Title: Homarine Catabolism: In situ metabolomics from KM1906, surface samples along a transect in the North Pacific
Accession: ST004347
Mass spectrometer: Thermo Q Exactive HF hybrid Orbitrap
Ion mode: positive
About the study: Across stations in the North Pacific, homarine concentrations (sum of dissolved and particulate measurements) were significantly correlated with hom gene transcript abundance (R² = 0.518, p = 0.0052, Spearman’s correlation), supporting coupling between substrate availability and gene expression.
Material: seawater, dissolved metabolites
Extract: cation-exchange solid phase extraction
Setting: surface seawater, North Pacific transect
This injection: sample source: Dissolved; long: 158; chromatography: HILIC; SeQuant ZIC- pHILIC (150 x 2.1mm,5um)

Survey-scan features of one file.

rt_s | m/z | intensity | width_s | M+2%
398 | 137.046 | 8.0e4 | 30 | -
398 | 117.103 | 2.0e4 | 64 | -
399 | 322.910 | 2.2e4 | 46 | -
399 | 105.034 | 2.0e4 | 48 | -
399 | 242.223 | 1.6e4 | 21 | -
401 | 143.082 | 1.8e4 | 33 | -
401 | 425.267 | 1.6e4 | 21 | -
402 | 99.056 | 9.8e4 | 34 | -
402 | 160.097 | 1.7e4 | 31 | -
402 | 188.966 | 1.8e4 | 26 | -
402 | 78.956 | 1.6e4 | 27 | -
402 | 200.968 | 1.6e4 | 30 | -
403 | 268.155 | 2.2e4 | 10 | -
404 | 141.066 | 2.3e4 | 38 | -
404 | 230.916 | 1.7e4 | 37 | -
405 | 366.373 | 2.0e4 | 11 | -
405 | 157.170 | 1.8e4 | 51 | -
405 | 132.066 | 1.8e4 | 49 | -
405 | 198.113 | 1.7e4 | 30 | -
405 | 216.160 | 1.7e4 | 11 | -
405 | 209.154 | 1.5e4 | 14 | -
406 | 312.041 | 6.6e4 | 70 | -
406 | 138.055 | 5.1e4 | 6 | -
406 | 154.050 | 3.9e4 | 47 | -
406 | 85.051 | 2.9e4 | 30 | -
407 | 98.091 | 2.9e4 | 19 | -
407 | 190.964 | 2.2e4 | 20 | -
407 | 416.374 | 1.7e4 | 22 | -
408 | 144.102 | 8.0e4 | 27 | -
408 | 140.034 | 6.9e4 | 29 | -
408 | 246.243 | 1.9e4 | 42 | -
408 | 73.065 | 1.5e4 | 23 | -
411 | 133.097 | 1.6e4 | 31 | -
412 | 292.014 | 9.9e4 | 432 | -
412 | 118.052 | 6.1e4 | 5 | -
412 | 357.099 | 3.9e4 | 29 | -
412 | 262.144 | 3.0e4 | 11 | -
412 | 217.061 | 2.4e4 | 42 | -
412 | 251.985 | 2.1e4 | 16 | -
412 | 179.045 | 1.9e4 | 16 | -
412 | 110.060 | 1.8e4 | 20 | -
412 | 170.118 | 1.6e4 | 22 | -
412 | 428.276 | 1.6e4 | 24 | -
412 | 213.065 | 1.6e4 | 5 | -
412 | 202.108 | 1.5e4 | 28 | -
413 | 492.049 | 1.9e4 | 9 | -
413 | 330.959 | 1.9e4 | 23 | -
413 | 107.086 | 1.7e4 | 39 | -
414 | 269.057 | 7.2e4 | 20 | -
414 | 126.128 | 1.9e4 | 42 | -
415 | 154.086 | 2.5e4 | 19 | -
415 | 133.105 | 2.3e4 | 52 | -
415 | 77.080 | 2.1e4 | 25 | -
415 | 218.212 | 1.6e4 | 14 | -
416 | 285.973 | 4.4e4 | 24 | -
417 | 144.066 | 2.5e4 | 35 | -
417 | 468.973 | 2.5e4 | 16 | -
417 | 147.081 | 2.3e4 | 85 | -
417 | 240.918 | 1.6e4 | 4 | -
417 | 196.080 | 1.6e4 | 15 | -
417 | 300.885 | 1.5e4 | 49 | -
417 | 182.118 | 1.5e4 | 9 | -
418 | 180.066 | 2.0e4 | 30 | -
418 | 133.064 | 1.8e4 | 7 | -
418 | 475.298 | 1.8e4 | 12 | -
418 | 136.062 | 1.8e4 | 44 | -
418 | 114.055 | 1.8e4 | 35 | -
418 | 482.406 | 1.5e4 | 11 | -
419 | 457.069 | 4.8e4 | 14 | -
419 | 162.113 | 3.8e4 | 28 | -
419 | 120.056 | 2.8e4 | 13 | -
419 | 251.223 | 2.4e4 | 18 | -
419 | 330.264 | 1.8e4 | 60 | -
419 | 208.118 | 1.7e4 | 24 | -
419 | 181.122 | 1.7e4 | 35 | -
420 | 118.052 | 1.0e5 | 8 | -
420 | 119.053 | 8.2e4 | 21 | -
420 | 186.953 | 3.4e4 | 66 | -
420 | 112.087 | 2.6e4 | 45 | -
420 | 121.040 | 2.0e4 | 23 | -
421 | 140.054 | 2.6e4 | 20 | -
421 | 95.019 | 1.8e4 | 47 | -
421 | 154.072 | 1.5e4 | 11 | -
421 | 261.144 | 1.5e4 | 7 | -
422 | 116.045 | 2.2e4 | 16 | -
422 | 125.082 | 1.9e4 | 61 | -
422 | 288.011 | 1.7e4 | 17 | -
422 | 261.955 | 1.7e4 | 14 | -
422 | 126.092 | 1.6e4 | 31 | -
422 | 101.079 | 1.5e4 | 14 | -
422 | 228.123 | 1.5e4 | 38 | -
423 | 155.090 | 4.5e4 | 17 | -
423 | 172.097 | 4.2e4 | 29 | -
423 | 91.051 | 2.7e4 | 41 | -
423 | 230.085 | 2.3e4 | 68 | -
423 | 108.081 | 2.2e4 | 15 | -
423 | 99.038 | 1.9e4 | 17 | -
424 | 175.108 | 3.3e4 | 27 | -
424 | 100.040 | 1.9e4 | 52 | -
424 | 162.106 | 1.8e4 | 17 | -
424 | 286.212 | 1.6e4 | 10 | -
424 | 239.128 | 1.6e4 | 10 | -
425 | 223.084 | 5.7e4 | 25 | -
425 | 199.127 | 5.0e4 | 10 | -
425 | 136.022 | 4.9e4 | 12 | -
425 | 155.118 | 2.6e4 | 47 | -
425 | 106.066 | 1.7e4 | 18 | -
425 | 103.051 | 1.6e4 | 6 | -
425 | 288.113 | 1.5e4 | 14 | -
426 | 152.071 | 5.2e4 | 28 | -
426 | 155.107 | 1.8e4 | 6 | -
427 | 99.025 | 2.5e4 | 16 | -
427 | 161.012 | 2.0e4 | 18 | -
427 | 399.891 | 1.9e4 | 12 | -
427 | 112.112 | 1.8e4 | 9 | -
427 | 200.128 | 1.5e4 | 9 | -
428 | 98.091 | 3.6e4 | 22 | -
428 | 204.066 | 2.9e4 | 20 | -
428 | 209.013 | 2.0e4 | 83 | -
429 | 97.065 | 2.6e4 | 7 | -
429 | 240.918 | 2.2e4 | 16 | -
429 | 316.188 | 2.0e4 | 47 | -
429 | 191.045 | 1.9e4 | 18 | -
430 | 216.123 | 2.2e4 | 32 | -
430 | 244.118 | 1.6e4 | 6 | -
431 | 187.126 | 2.6e4 | 36 | -
431 | 289.248 | 1.8e4 | 7 | -
432 | 198.128 | 2.1e4 | 78 | -
433 | 113.071 | 3.0e4 | 16 | -
433 | 156.991 | 2.9e4 | 18 | -
433 | 109.076 | 2.5e4 | 74 | -
434 | 148.097 | 3.7e4 | 23 | -
434 | 84.058 | 3.0e4 | 11 | -
434 | 256.059 | 2.5e4 | 25 | -
434 | 157.170 | 2.3e4 | 17 | -
434 | 165.139 | 2.2e4 | 10 | -
434 | 192.123 | 1.9e4 | 5 | -
435 | 149.060 | 3.3e4 | 32 | -
435 | 169.122 | 1.9e4 | 38 | -
435 | 249.124 | 1.9e4 | 8 | -
435 | 208.118 | 1.7e4 | 5 | -
436 | 117.139 | 2.8e4 | 44 | -
436 | 183.161 | 2.7e4 | 60 | -
436 | 445.165 | 2.7e4 | 7 | -
436 | 382.130 | 2.1e4 | 46 | -
436 | 84.081 | 2.0e4 | 10 | -
437 | 189.066 | 6.5e4 | 21 | -
437 | 128.107 | 2.8e4 | 27 | -
437 | 708.512 | 2.3e4 | 7 | -
437 | 141.963 | 2.1e4 | 5 | -
438 | 142.080 | 1.0e5 | 8 | -
438 | 136.994 | 4.0e4 | 24 | -
438 | 104.969 | 3.3e4 | 24 | -
438 | 165.988 | 7.8e4 | 22 | -
438 | 329.280 | 4.4e4 | 124 | -
438 | 106.948 | 3.0e4 | 17 | -
438 | 106.053 | 2.9e4 | 34 | -
439 | 133.134 | 4.2e4 | 150 | -
439 | 227.283 | 3.4e4 | 8 | -
439 | 191.164 | 3.2e4 | 21 | -
439 | 244.263 | 2.1e4 | 9 | -
439 | 399.891 | 2.1e4 | 6 | -
440 | 181.140 | 4.2e4 | 10 | -
440 | 140.143 | 3.7e4 | 21 | -
440 | 90.916 | 3.1e4 | 19 | -
440 | 248.164 | 3.1e4 | 39 | -
440 | 180.885 | 2.8e4 | 7 | -
440 | 131.162 | 2.7e4 | 6 | -
440 | 162.985 | 2.3e4 | 24 | -
441 | 100.937 | 8.2e4 | 18 | -
441 | 181.646 | 4.7e4 | 20 | -
441 | 175.072 | 3.9e4 | 19 | -
441 | 180.381 | 3.7e4 | 20 | -
441 | 195.088 | 3.5e4 | 18 | -
441 | 391.961 | 3.2e4 | 16 | -
441 | 123.981 | 2.1e4 | 13 | -
442 | 136.022 | 5.6e4 | 57 | -
442 | 382.877 | 3.3e4 | 28 | -
442 | 73.085 | 3.2e4 | 25 | -
442 | 108.081 | 2.9e4 | 9 | -
442 | 105.069 | 2.6e4 | 10 | -
442 | 357.099 | 2.4e4 | 5 | -
442 | 126.066 | 2.3e4 | 24 | -
442 | 128.143 | 2.1e4 | 6 | -
443 | 172.116 | 9.5e4 | 170 | -
443 | 294.952 | 8.6e4 | 134 | -
443 | 163.001 | 4.0e4 | 16 | -
443 | 150.027 | 3.3e4 | 15 | -
443 | 239.064 | 2.9e4 | 26 | -
443 | 77.039 | 2.8e4 | 86 | -
444 | 115.948 | 5.1e4 | 19 | -
444 | 125.090 | 4.8e4 | 73 | -
444 | 150.965 | 3.7e4 | 21 | -
444 | 198.185 | 2.7e4 | 34 | -
444 | 384.359 | 2.5e4 | 10 | -
445 | 227.286 | 4.1e4 | 19 | -
445 | 108.927 | 3.0e4 | 16 | -
445 | 185.103 | 2.6e4 | 9 | -
446 | 251.223 | 3.3e4 | 22 | -
447 | 193.095 | 3.9e4 | 51 | -
447 | 172.153 | 3.5e4 | 82 | -
447 | 169.072 | 3.1e4 | 21 | -
447 | 188.027 | 2.5e4 | 8 | -
448 | 140.046 | 6.9e4 | 17 | -
448 | 129.077 | 2.0e4 | 14 | -
448 | 84.081 | 2.0e4 | 12 | -
448 | 193.134 | 1.6e4 | 5 | -
448 | 80.050 | 9.7e4 | 134 | -
448 | 107.061 | 3.5e4 | 17 | -
448 | 106.066 | 2.7e4 | 9 | -
448 | 109.102 | 2.5e4 | 19 | -
448 | 98.061 | 2.5e4 | 9 | -
448 | 133.105 | 2.4e4 | 8 | -
448 | 343.154 | 2.3e4 | 17 | -
449 | 87.094 | 9.7e4 | 21 | -
449 | 141.066 | 8.5e4 | 23 | -
449 | 86.097 | 4.3e4 | 56 | -
449 | 234.185 | 4.2e4 | 6 | -
449 | 120.093 | 3.7e4 | 21 | -
449 | 399.109 | 3.2e4 | 43 | -
449 | 182.153 | 2.5e4 | 11 | -
449 | 680.480 | 2.0e4 | 27 | -
450 | 171.138 | 3.0e4 | 35 | -
450 | 118.154 | 3.0e4 | 9 | -
450 | 147.080 | 2.5e4 | 18 | -
450 | 84.057 | 2.5e4 | 20 | -
450 | 208.170 | 1.9e4 | 8 | -
450 | 97.065 | 1.8e4 | 19 | -
451 | 123.103 | 1.0e5 | 19 | -
451 | 126.104 | 5.7e4 | 9 | -
451 | 313.996 | 5.1e4 | 23 | -
451 | 176.139 | 4.5e4 | 25 | -
451 | 84.058 | 3.0e4 | 9 | -
451 | 384.359 | 2.6e4 | 16 | -
451 | 99.092 | 2.3e4 | 36 | -
451 | 108.081 | 2.2e4 | 21 | -
452 | 315.301 | 3.4e4 | 31 | -
452 | 117.754 | 3.4e4 | 11 | -
452 | 127.087 | 3.4e4 | 20 | -
452 | 131.162 | 3.0e4 | 14 | -
452 | 162.985 | 2.8e4 | 14 | -
452 | 118.420 | 2.7e4 | 9 | -
452 | 126.066 | 2.6e4 | 18 | -
452 | 151.097 | 2.4e4 | 36 | -
452 | 128.143 | 2.2e4 | 25 | -
453 | 155.154 | 5.5e4 | 30 | -
453 | 294.076 | 5.2e4 | 28 | -
453 | 227.282 | 3.2e4 | 8 | -
453 | 116.127 | 2.9e4 | 52 | -
453 | 68.050 | 2.4e4 | 12 | -
453 | 71.069 | 2.4e4 | 27 | -
453 | 98.090 | 2.2e4 | 7 | -
453 | 179.064 | 2.1e4 | 26 | -
454 | 335.978 | 5.5e4 | 38 | -
454 | 174.113 | 2.8e4 | 51 | -
454 | 708.512 | 2.4e4 | 61 | -
454 | 191.053 | 2.1e4 | 15 | -
455 | 96.056 | 4.1e4 | 16 | -
456 | 103.087 | 4.6e4 | 93 | -
456 | 184.038 | 1.7e4 | 7 | -
457 | 98.024 | 5.7e4 | 19 | -
457 | 219.048 | 4.2e4 | 25 | -
457 | 151.050 | 2.7e4 | 18 | -
457 | 430.058 | 2.1e4 | 17 | -
457 | 208.181 | 1.8e4 | 28 | -
458 | 213.094 | 2.1e4 | 17 | -
458 | 228.123 | 2.0e4 | 24 | -
458 | 73.040 | 1.8e4 | 7 | -
459 | 218.970 | 9.7e4 | 18 | -
459 | 250.051 | 5.4e4 | 71 | -
459 | 191.111 | 4.9e4 | 152 | -
459 | 242.045 | 2.6e4 | 9 | -
459 | 82.066 | 2.3e4 | 15 | -
459 | 332.186 | 2.2e4 | 74 | -
459 | 289.249 | 2.1e4 | 41 | -
459 | 186.113 | 1.6e4 | 18 | -
459 | 259.997 | 4.5e4 | 19 | -
459 | 98.090 | 2.1e4 | 9 | -
459 | 156.102 | 1.8e4 | 22 | -
459 | 198.149 | 1.8e4 | 12 | -
459 | 227.201 | 1.7e4 | 7 | -
460 | 116.035 | 7.1e4 | 20 | -
460 | 242.125 | 4.5e4 | 23 | -
460 | 100.051 | 4.2e4 | 23 | -
460 | 164.092 | 2.9e4 | 25 | -
460 | 133.105 | 2.0e4 | 45 | -
460 | 354.994 | 1.7e4 | 42 | -
461 | 130.050 | 6.9e4 | 27 | -
461 | 355.368 | 3.8e4 | 9 | -
461 | 126.092 | 1.8e4 | 38 | -
461 | 388.212 | 1.7e4 | 17 | -
461 | 129.102 | 1.6e4 | 14 | -
461 | 149.117 | 1.6e4 | 5 | -
462 | 141.051 | 1.6e4 | 7 | -
463 | 191.045 | 3.6e4 | 31 | -
463 | 256.059 | 3.4e4 | 62 | -
463 | 148.112 | 3.1e4 | 59 | -
463 | 288.290 | 2.3e4 | 21 | -
463 | 181.122 | 1.6e4 | 16 | -
463 | 506.040 | 1.5e4 | 20 | -
464 | 138.136 | 4.2e4 | 12 | -
464 | 226.211 | 1.6e4 | 29 | -
466 | 125.108 | 5.1e4 | 104 | -
466 | 137.130 | 1.5e4 | 8 | -
467 | 136.062 | 1.8e4 | 4 | -
467 | 209.013 | 1.7e4 | 43 | -
467 | 95.019 | 1.6e4 | 25 | -
468 | 153.077 | 1.6e4 | 7 | -
469 | 199.084 | 8.0e4 | 21 | -
469 | 295.058 | 1.7e4 | 22 | -
470 | 127.050 | 6.1e4 | 23 | -
470 | 235.081 | 5.2e4 | 131 | -
470 | 191.139 | 3.1e4 | 23 | -
470 | 230.085 | 2.3e4 | 60 | -
470 | 193.134 | 2.1e4 | 35 | -
470 | 68.050 | 1.8e4 | 81 | -
471 | 128.071 | 9.7e4 | 21 | -
471 | 146.081 | 8.9e4 | 22 | -
471 | 93.138 | 4.4e4 | 24 | -
471 | 158.081 | 2.7e4 | 70 | -
471 | 137.046 | 1.9e4 | 18 | -
471 | 125.082 | 1.7e4 | 17 | -
472 | 425.267 | 1.5e4 | 11 | -
473 | 135.055 | 5.6e4 | 20 | -
473 | 138.137 | 5.1e4 | 12 | -
473 | 141.034 | 3.2e4 | 23 | -
473 | 166.975 | 2.2e4 | 44 | -
473 | 291.069 | 1.9e4 | 11 | -
473 | 154.086 | 1.8e4 | 12 | -
473 | 196.081 | 1.6e4 | 4 | -
473 | 447.347 | 1.6e4 | 17 | -
474 | 111.044 | 6.2e4 | 21 | -
474 | 225.135 | 2.2e4 | 45 | -
474 | 319.055 | 2.0e4 | 41 | -
474 | 402.884 | 1.7e4 | 32 | -
474 | 202.144 | 1.7e4 | 9 | -
474 | 130.123 | 1.5e4 | 22 | -
474 | 101.071 | 8.9e4 | 4 | -
474 | 199.127 | 7.4e4 | 5 | -
474 | 112.087 | 7.3e4 | 4 | -
474 | 107.967 | 6.0e4 | 26 | -
474 | 140.082 | 5.0e4 | 4 | -
474 | 355.935 | 4.9e4 | 9 | -
474 | 354.099 | 4.5e4 | 5 | -
474 | 212.212 | 3.6e4 | 110 | -
474 | 216.066 | 3.3e4 | 28 | -
474 | 117.139 | 3.2e4 | 61 | -
474 | 186.197 | 3.1e4 | 30 | -
474 | 200.071 | 3.1e4 | 21 | -
474 | 122.071 | 2.7e4 | 36 | -
474 | 102.067 | 2.5e4 | 12 | -
474 | 145.097 | 2.3e4 | 10 | -
474 | 117.066 | 2.3e4 | 13 | -
474 | 129.102 | 2.1e4 | 24 | -
474 | 115.087 | 2.0e4 | 5 | -
474 | 155.118 | 1.8e4 | 21 | -
474 | 239.065 | 1.8e4 | 11 | -
474 | 202.108 | 1.7e4 | 19 | -
474 | 144.102 | 1.7e4 | 25 | -
474 | 160.097 | 1.7e4 | 14 | -
475 | 109.040 | 2.6e4 | 24 | -
475 | 243.055 | 1.6e4 | 22 | -
477 | 112.040 | 7.6e4 | 21 | -
477 | 216.097 | 2.8e4 | 6 | -
477 | 430.025 | 1.7e4 | 27 | -
478 | 106.053 | 2.5e4 | 24 | -
478 | 148.039 | 2.2e4 | 73 | -
479 | 279.903 | 1.9e4 | 39 | -
480 | 182.048 | 1.8e4 | 16 | -
481 | 168.946 | 4.1e4 | 35 | -
482 | 144.928 | 5.8e4 | 76 | -
482 | 252.080 | 2.1e4 | 14 | -
482 | 343.154 | 1.9e4 | 32 | -
482 | 230.098 | 1.9e4 | 17 | -
483 | 141.051 | 1.5e4 | 8 | -
484 | 274.910 | 1.5e4 | 13 | -
485 | 80.948 | 2.2e4 | 48 | -
485 | 188.032 | 1.8e4 | 49 | -
485 | 137.107 | 1.5e4 | 12 | -
486 | 356.881 | 5.4e4 | 65 | -
486 | 212.033 | 4.7e4 | 77 | -
486 | 217.061 | 1.8e4 | 7 | -
486 | 209.120 | 1.8e4 | 6 | -
487 | 240.918 | 3.3e4 | 40 | -
487 | 84.057 | 2.0e4 | 29 | -
487 | 136.062 | 1.6e4 | 26 | -
488 | 98.091 | 2.4e4 | 36 | -
488 | 86.035 | 1.8e4 | 20 | -
488 | 98.061 | 1.6e4 | 36 | -
488 | 169.122 | 1.5e4 | 30 | -
489 | 78.956 | 2.2e4 | 47 | -
489 | 159.077 | 2.3e4 | 24 | -
489 | 161.092 | 1.7e4 | 30 | -
489 | 117.111 | 1.6e4 | 14 | -
489 | 252.025 | 1.5e4 | 15 | -
490 | 300.885 | 4.2e4 | 33 | -
490 | 234.134 | 1.9e4 | 49 | -
490 | 107.086 | 1.6e4 | 24 | -
491 | 85.051 | 1.7e4 | 41 | -
491 | 73.065 | 1.6e4 | 25 | -
